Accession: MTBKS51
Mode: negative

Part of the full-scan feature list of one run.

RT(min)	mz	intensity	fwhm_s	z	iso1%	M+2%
3.10	1303.120	2.6e1	4	-	-	-
3.10	945.018	2.5e1	3	-	-	-
3.11	1398.015	5.1e1	2	-	-	-
3.11	340.090	5.1e1	4	-	-	-
3.11	815.058	5.0e1	5	-	-	-
3.11	424.191	4.9e1	3	-	-	-
3.11	1359.133	4.7e1	2	-	-	-
3.11	976.974	4.5e1	3	-	-	-
3.11	990.970	1.6e1	4	-	-	-
3.12	374.051	4.9e1	3	-	-	-
3.12	338.969	4.3e1	3	-	-	-
3.12	454.020	4.3e1	4	-	-	-
3.12	816.034	3.8e1	4	-	-	-
3.12	1281.174	3.6e1	3	-	-	-
3.12	680.052	2.4e1	5	-	-	-
3.12	145.049	1.8e1	5	-	-	-
3.13	882.044	3.7e1	3	-	-	-
3.13	900.008	3.0e1	5	-	-	-
3.13	874.051	2.0e1	3	-	-	-
3.14	1331.059	3.2e1	4	-	-	-
3.15	909.996	4.1e1	5	-	-	-
3.15	152.894	2.7e1	4	-	-	-
3.15	392.998	2.4e1	6	-	-	-
3.15	179.880	2.0e1	3	-	-	-
3.15	520.957	5.3e1	3	-	-	-
3.15	462.018	3.7e1	4	-	-	-
3.15	514.976	3.6e1	4	-	-	-
3.15	440.033	3.2e1	6	-	-	-
3.15	948.993	2.1e1	3	-	-	-
3.16	248.135	1.5e1	2	-	-	-
3.17	490.018	3.4e1	4	-	-	-
3.19	372.043	2.8e1	4	-	-	-
3.20	306.083	6.9e0	4	-	-	-
3.20	183.015	1.9e1	5	-	-	-
3.21	115.927	8.1e0	4	-	-	-
3.22	117.055	3.3e1	3	-	-	-
3.22	223.065	1.1e1	4	-	-	-
3.22	103.922	1.0e1	9	-	-	-
3.22	402.017	5.1e0	4	-	-	-
3.23	677.026	1.0e1	4	-	-	-
3.23	421.410	6.8e0	4	-	-	-
3.23	117.929	4.1e0	2	-	-	-
3.24	190.051	4.1e0	4	-	-	-
3.26	514.154	3.6e1	3	-	-	-
3.28	440.038	1.0e1	4	-	-	-
3.28	105.936	4.1e0	4	-	-	-
3.29	178.979	1.4e1	7	-	-	-
3.29	173.871	1.1e1	3	-	-	-
3.30	178.842	5.5e0	4	-	-	-
3.31	102.953	2.2e1	5	-	-	-
3.31	218.873	9.0e0	3	-	-	-
3.32	343.073	5.2e1	3	-	-	-
3.32	101.945	4.6e0	7	-	-	-
3.34	785.132	1.9e1	7	-	-	-
3.34	509.161	6.7e0	4	-	-	-
3.36	117.937	4.1e0	3	-	-	-
3.37	784.138	5.4e1	18	-	-	-
3.38	534.071	4.2e1	2	-	-	-
3.39	545.016	5.6e1	5	-	-	-
3.40	574.061	5.0e1	2	-	-	-
3.40	972.155	3.8e1	2	-	-	-
3.40	152.896	3.5e1	5	-	-	-
3.40	966.123	3.4e1	4	-	-	-
3.40	319.092	2.6e1	4	-	-	-
3.41	450.442	4.4e1	3	-	-	-
3.41	461.028	4.1e1	5	-	-	-
3.41	284.879	1.4e1	5	-	-	-
3.41	179.882	1.3e1	3	-	-	-
3.41	115.926	1.0e1	3	-	-	-
3.41	196.885	7.1e0	3	-	-	-
3.42	248.847	4.9e1	3	-	-	-
3.42	1025.166	4.3e1	3	-	-	-
3.42	597.933	4.2e1	3	-	-	-
3.42	911.105	2.3e1	2	-	-	-
3.42	511.038	2.1e1	3	-	-	-
3.42	517.983	5.6e1	3	-	-	-
3.42	499.970	5.2e1	4	-	-	-
3.42	541.979	2.9e1	3	-	-	-
3.42	813.124	2.5e1	4	-	-	-
3.42	868.058	2.2e1	4	-	-	-
3.43	537.192	5.4e1	3	-	-	-
3.43	489.022	3.5e1	4	-	-	-
3.43	921.059	3.0e1	2	-	-	-
3.43	502.969	2.4e1	5	-	-	-
3.44	311.928	1.6e1	5	-	-	-
3.47	478.080	2.2e1	3	-	-	-
3.48	134.986	9.1e0	3	-	-	-
3.49	551.180	1.5e1	6	-	-	-
3.49	161.046	1.0e1	4	-	-	-
3.50	785.134	1.4e1	4	-	-	-
3.50	118.991	5.1e0	3	-	-	-
3.51	137.009	4.7e1	5	-	-	-
3.53	1216.913	1.9e1	3	-	-	-
3.54	247.063	3.9e1	4	-	-	-
3.54	463.049	1.8e1	4	-	-	-
3.54	152.893	1.1e1	6	-	-	-
3.54	175.061	1.0e1	7	-	-	-
3.55	103.922	1.3e1	22	-	-	-
3.55	1216.394	9.9e0	5	-	-	-
3.56	293.124	2.8e1	2	-	-	-
3.56	494.099	2.2e1	7	-	-	-
3.57	680.203	1.8e1	6	-	-	-
3.57	162.988	1.2e1	4	-	-	-
3.58	455.094	4.7e1	6	-	-	-
3.59	1216.883	1.6e1	5	-	-	-
3.59	111.011	8.1e0	3	-	-	-
3.59	319.091	5.2e0	4	-	-	-
3.60	137.011	5.4e1	8	-	-	-
3.60	337.104	2.6e1	4	-	-	-
3.60	449.195	2.4e1	3	-	-	-
3.60	551.175	1.0e1	3	-	-	-
3.60	352.114	1.0e1	4	-	-	-
3.60	178.843	4.1e0	4	-	-	-
3.62	448.059	3.2e1	3	-	-	-
3.64	462.032	2.9e1	3	-	-	-
3.64	479.044	1.1e1	4	-	-	-
3.64	190.930	8.1e0	4	-	-	-
3.64	134.991	1.2e1	5	-	-	-
3.64	753.209	1.0e1	3	-	-	-
3.65	449.041	1.7e1	3	-	-	-
3.65	152.898	9.1e0	6	-	-	-
3.66	162.981	1.3e1	8	-	-	-
3.67	218.868	1.1e1	6	-	-	-
3.67	1537.003	1.0e1	3	-	-	-
3.67	115.922	8.1e0	3	-	-	-
3.67	117.925	6.3e0	7	-	-	-
3.68	581.181	1.9e1	3	-	-	-
3.68	448.054	1.9e1	7	-	-	-
3.68	118.994	1.2e1	7	-	-	-
3.69	178.981	1.2e1	5	-	-	-
3.70	102.950	2.3e1	20	-	-	-
3.70	229.014	4.1e0	3	-	-	-
3.70	455.100	4.4e1	6	-	-	-
3.70	1697.073	1.7e1	2	-	-	-
3.71	486.060	5.1e0	3	-	-	-
3.73	451.043	2.0e1	4	-	-	-
3.73	183.014	1.9e1	17	-	-	-
3.75	857.138	4.0e1	3	-	-	-
3.75	501.123	3.3e1	4	-	-	-
3.75	593.153	2.2e1	3	-	-	-
3.75	342.149	8.1e0	3	-	-	-
3.75	1134.297	3.7e1	4	-	-	-
3.75	224.067	8.1e0	4	-	-	-
3.75	781.154	8.1e0	3	-	-	-
3.76	784.147	3.0e1	6	-	-	-
3.76	161.044	2.8e1	4	-	-	-
3.76	461.055	2.3e1	3	-	-	-
3.76	174.884	6.1e0	3	-	-	-
3.77	400.082	3.0e1	2	-	-	-
3.77	415.042	1.6e1	4	-	-	-
3.78	115.927	6.1e0	4	-	-	-
3.81	432.041	3.9e1	4	-	-	-
3.81	548.979	3.1e1	3	-	-	-
3.81	915.171	1.1e1	3	-	-	-
3.81	491.995	2.0e1	4	-	-	-
3.81	506.993	1.9e1	2	-	-	-
3.82	389.127	4.5e1	2	-	-	-
3.82	600.970	1.7e1	5	-	-	-
3.84	861.117	5.5e1	4	-	-	-
3.84	600.079	2.2e1	3	-	-	-
3.84	261.978	1.5e1	3	-	-	-
3.84	916.189	1.1e1	3	-	-	-
3.85	179.070	5.7e1	3	-	-	-
3.85	860.118	5.0e1	3	-	-	-
3.85	506.048	4.8e1	3	-	-	-
3.85	400.100	4.6e1	2	-	-	-
3.85	526.035	4.3e1	4	-	-	-
3.86	116.929	4.1e1	22	-	-	-
3.86	237.067	2.1e1	3	-	-	-
3.86	605.101	1.5e1	4	-	-	-
3.87	581.185	4.4e1	3	-	-	-
3.87	134.984	1.1e1	3	-	-	-
3.88	492.107	1.5e1	3	-	-	-
3.89	432.190	4.1e1	4	-	-	-
3.90	102.949	1.6e1	4	-	-	-
3.90	103.917	8.2e0	4	-	-	-
3.91	436.044	3.1e1	4	-	-	-
3.91	183.012	1.4e1	4	-	-	-
3.92	455.095	1.0e1	3	-	-	-
3.93	519.035	3.5e1	3	-	-	-
3.94	420.040	5.6e1	6	-	-	-
3.94	512.054	3.3e1	4	-	-	-
3.94	1011.066	3.0e1	3	-	-	-
3.94	573.978	2.2e1	2	-	-	-
3.94	537.047	1.6e1	3	-	-	-
3.94	152.902	1.6e1	4	-	-	-
3.94	973.368	1.1e1	6	-	-	-
3.94	429.130	9.4e0	4	-	-	-
3.95	494.067	5.7e1	4	-	-	-
3.95	495.056	4.5e1	4	-	-	-
3.95	447.053	3.4e1	5	-	-	-
3.95	598.983	2.1e1	2	-	-	-
3.95	545.059	1.5e1	4	-	-	-
3.96	422.052	1.8e1	4	-	-	-
3.97	917.253	2.5e1	7	-	-	-
3.97	916.091	2.2e1	4	-	-	-
3.97	1194.249	2.0e1	3	-	-	-
3.97	162.985	1.0e1	3	-	-	-
3.98	206.058	4.1e1	3	-	-	-
3.98	420.055	3.4e1	8	-	-	-
3.98	917.234	2.4e1	4	-	-	-
3.98	448.062	8.1e0	5	-	-	-
3.99	190.028	4.8e1	4	-	-	-
3.99	857.131	3.2e1	4	-	-	-
3.99	819.173	1.1e1	3	-	-	-
4.00	520.177	3.0e1	3	-	-	-
4.00	121.031	1.8e1	4	-	-	-
4.01	103.922	8.1e0	5	-	-	-
4.02	836.360	4.1e1	2	-	-	-
4.02	668.184	2.2e1	6	-	-	-
4.02	173.876	7.1e0	6	-	-	-
4.03	161.045	3.0e1	4	-	-	-
4.03	829.310	3.0e1	4	-	-	-
4.03	798.325	2.4e1	3	-	-	-
4.03	113.029	9.1e0	5	-	-	-
4.03	153.092	5.3e1	4	-	-	-
4.03	492.103	3.5e1	5	-	-	-
4.04	195.067	3.9e1	3	-	-	-
4.04	183.016	1.9e1	11	-	-	-
4.05	355.108	3.9e1	3	-	-	-
4.05	468.002	2.3e1	2	-	-	-
4.05	162.979	1.3e1	4	-	-	-
4.08	593.152	5.1e0	3	-	-	-
4.09	474.110	4.3e1	4	-	-	-
4.09	747.254	3.3e1	6	-	-	-
4.09	103.920	1.4e1	7	-	-	-
4.09	118.935	5.1e0	6	-	-	-
4.09	172.868	4.1e0	6	-	-	-
4.10	118.991	6.6e0	4	-	-	-
4.11	436.043	2.3e1	12	-	-	-
4.12	179.064	6.5e0	5	-	-	-
4.12	128.930	4.1e0	6	-	-	-
4.13	469.081	5.2e1	3	-	-	-
4.13	683.259	2.1e1	3	-	-	-
4.13	450.065	1.6e1	5	-	-	-
4.13	535.166	9.1e0	4	-	-	-
4.14	162.984	1.7e1	6	-	-	-
4.14	760.270	4.1e0	3	-	-	-
4.14	477.055	3.9e1	2	-	-	-
4.14	389.118	1.4e1	2	-	-	-
4.14	650.069	7.1e0	7	-	-	-
4.15	137.010	5.3e1	76	-	-	-
4.15	649.165	3.9e1	4	-	-	-
4.15	112.991	6.1e0	5	-	-	-
4.16	657.157	2.3e1	4	-	-	-
4.16	567.632	1.6e1	3	-	-	-
4.16	546.139	1.1e1	4	-	-	-
4.16	961.351	9.1e0	4	-	-	-
4.16	118.996	7.9e0	6	-	-	-
4.17	217.870	4.1e0	3	-	-	-
4.18	173.876	8.1e0	4	-	-	-
4.19	990.315	8.1e0	4	-	-	-
4.19	389.124	3.1e1	3	-	-	-
4.19	145.933	1.0e1	4	-	-	-
4.19	231.079	5.1e0	3	-	-	-
4.20	533.155	2.7e1	4	-	-	-
4.21	116.930	4.3e1	21	-	-	-
4.21	103.922	1.2e1	13	-	-	-
4.21	133.015	1.1e1	3	-	-	-
4.22	769.204	4.1e1	3	-	-	-
4.23	438.178	2.2e1	4	-	-	-
4.23	115.001	5.1e0	5	-	-	-
4.24	901.254	3.4e1	3	-	-	-
4.24	747.250	2.6e1	5	-	-	-
4.24	739.171	8.1e0	6	-	-	-
4.24	104.926	4.1e0	3	-	-	-
4.25	725.194	1.3e1	5	-	-	-
4.26	262.077	3.0e1	4	-	-	-
4.26	647.067	2.4e1	3	-	-	-
4.27	797.316	1.0e1	3	-	-	-
4.28	160.042	3.2e1	3	-	-	-
4.28	406.087	1.3e1	5	-	-	-
4.29	116.931	4.4e1	6	-	-	-
4.29	101.025	4.0e1	4	-	-	-
4.29	161.045	3.9e1	4	-	-	-
4.29	113.027	2.0e1	5	-	-	-
4.29	380.042	1.9e1	5	-	-	-
4.29	668.199	1.7e1	3	-	-	-
4.29	613.197	1.2e1	4	-	-	-
4.29	159.032	1.2e1	3	-	-	-
4.29	450.050	1.1e1	5	-	-	-
4.29	339.038	9.8e0	3	-	-	-
4.29	507.993	8.1e0	4	-	-	-
4.30	335.044	5.3e1	3	-	-	-
4.30	391.081	3.0e1	3	-	-	-
4.30	470.007	5.7e0	4	-	-	-
4.30	691.095	1.6e1	4	-	-	-
4.30	943.331	1.3e1	3	-	-	-
4.31	662.215	4.1e1	3	1	28	-
4.31	1359.351	2.5e1	3	-	-	-
4.31	477.063	1.9e1	3	-	-	-
4.32	869.276	8.1e0	3	-	-	-
4.32	657.138	7.1e0	5	-	-	-
4.33	183.013	1.5e1	4	-	-	-
4.35	115.922	1.1e1	6	-	-	-
4.36	794.257	3.0e0	3	-	-	-
4.36	777.236	2.5e1	4	-	-	-
4.38	485.100	3.9e1	3	-	-	-
4.38	853.130	2.3e1	2	-	-	-
4.38	494.086	2.2e1	4	-	-	-
4.38	824.264	1.5e1	3	-	-	-
4.38	162.987	1.1e1	8	-	-	-
4.38	894.244	8.1e0	3	-	-	-
4.38	974.313	7.1e0	3	-	-	-
4.39	523.211	3.4e1	3	-	-	-
4.39	432.189	2.6e1	3	-	-	-
4.39	161.046	1.8e1	5	-	-	-
4.39	101.026	1.4e1	3	-	-	-
4.39	113.027	1.3e1	3	-	-	-
4.39	117.930	1.1e1	2	-	-	-
4.39	143.037	1.1e1	2	-	-	-
4.40	179.056	3.9e1	6	-	-	-
4.40	361.170	2.8e1	4	-	-	-
4.40	829.292	2.7e1	3	-	-	-
4.40	501.142	2.6e1	4	-	-	-
4.40	487.108	1.4e1	3	-	-	-
4.40	563.056	1.1e1	4	-	-	-
4.41	825.256	2.1e1	3	-	-	-
4.41	501.003	2.0e1	3	-	-	-
4.41	436.048	1.7e1	7	-	-	-
4.42	116.928	4.4e1	9	-	-	-
4.42	206.971	2.1e1	4	-	-	-
4.42	118.992	7.1e0	6	-	-	-
4.43	510.191	2.7e1	3	-	-	-
4.43	105.939	4.9e0	2	-	-	-
4.43	793.304	4.1e0	4	-	-	-
4.43	160.892	4.1e0	3	-	-	-
4.44	419.133	3.4e1	4	-	-	-
4.44	522.208	3.3e1	2	-	-	-
4.44	620.122	3.1e1	2	-	-	-
4.44	183.012	1.5e1	4	-	-	-
4.44	839.116	1.0e1	5	-	-	-
4.45	838.126	1.8e1	2	-	-	-
4.45	134.991	1.3e1	9	-	-	-
4.45	621.111	1.3e1	3	-	-	-
4.45	178.978	1.1e1	5	-	-	-
4.45	162.978	1.1e1	5	-	-	-
4.45	117.936	6.1e0	2	-	-	-
4.46	427.191	2.3e1	2	-	-	-
4.46	541.135	7.1e0	5	-	-	-
4.46	811.297	1.4e1	6	-	-	-
4.46	190.927	9.1e0	6	-	-	-
4.47	193.055	1.1e1	4	-	-	-
4.47	101.938	8.1e0	4	-	-	-
4.47	887.168	3.0e0	2	-	-	-
4.48	828.299	3.9e1	3	-	-	-
4.48	117.931	8.1e0	5	-	-	-
4.49	145.932	1.0e1	4	-	-	-
4.50	134.986	1.1e1	8	-	-	-
4.51	423.184	3.6e1	2	-	-	-
4.52	532.978	2.0e1	4	-	-	-
4.52	977.113	4.8e1	3	-	-	-
4.52	259.011	3.2e1	3	-	-	-
4.52	331.026	3.1e1	4	-	-	-
4.52	598.976	1.6e1	3	-	-	-
4.52	627.933	1.6e1	3	-	-	-
4.52	527.051	1.1e1	3	-	-	-
4.52	118.990	8.1e0	3	-	-	-
4.53	529.982	4.8e1	3	-	-	-
4.53	557.015	4.4e1	3	-	-	-
4.53	283.999	4.1e1	4	-	-	-
4.53	611.195	3.2e1	3	-	-	-
4.53	928.104	3.0e1	3	-	-	-
4.53	578.978	2.5e1	3	-	-	-
4.53	478.742	2.0e1	4	-	-	-
4.53	778.271	1.4e1	3	-	-	-
4.53	447.510	1.3e1	3	-	-	-
4.53	499.018	8.1e0	3	-	-	-
4.54	511.056	3.8e1	4	-	-	-
4.54	152.893	2.7e1	3	-	-	-
4.54	400.082	1.8e1	2	-	-	-
4.54	146.046	1.5e1	4	-	-	-
4.54	345.907	1.4e1	3	-	-	-
4.55	510.050	5.0e1	5	-	-	-
4.56	486.116	2.8e1	3	-	-	-
4.56	527.103	1.3e1	4	-	-	-
4.56	828.325	6.1e0	3	-	-	-
4.57	492.098	1.8e1	4	-	-	-
4.57	101.025	8.1e0	5	-	-	-
4.58	585.045	8.1e0	3	-	-	-
4.60	581.187	3.1e1	5	-	-	-
4.61	591.155	1.5e1	5	-	-	-
4.61	721.258	8.1e0	5	-	-	-
4.62	728.045	1.4e1	4	-	-	-
4.63	578.551	2.1e1	3	-	-	-
4.63	695.100	2.0e1	2	-	-	-
4.63	990.351	1.3e1	3	-	-	-
4.63	669.049	1.0e1	4	-	-	-
4.63	103.927	7.1e0	3	-	-	-
4.63	711.123	1.0e1	3	-	-	-
4.64	633.264	2.7e1	3	-	-	-
4.64	977.315	1.8e1	4	-	-	-
4.64	159.893	7.1e0	6	-	-	-
4.64	262.859	5.1e0	5	-	-	-
4.65	887.279	8.1e0	3	-	-	-
4.65	173.873	7.8e0	4	-	-	-
4.65	747.267	7.1e0	4	-	-	-
4.66	566.203	5.5e1	4	-	-	-
4.66	991.356	3.5e1	4	-	-	-
4.66	448.078	2.2e1	3	-	-	-
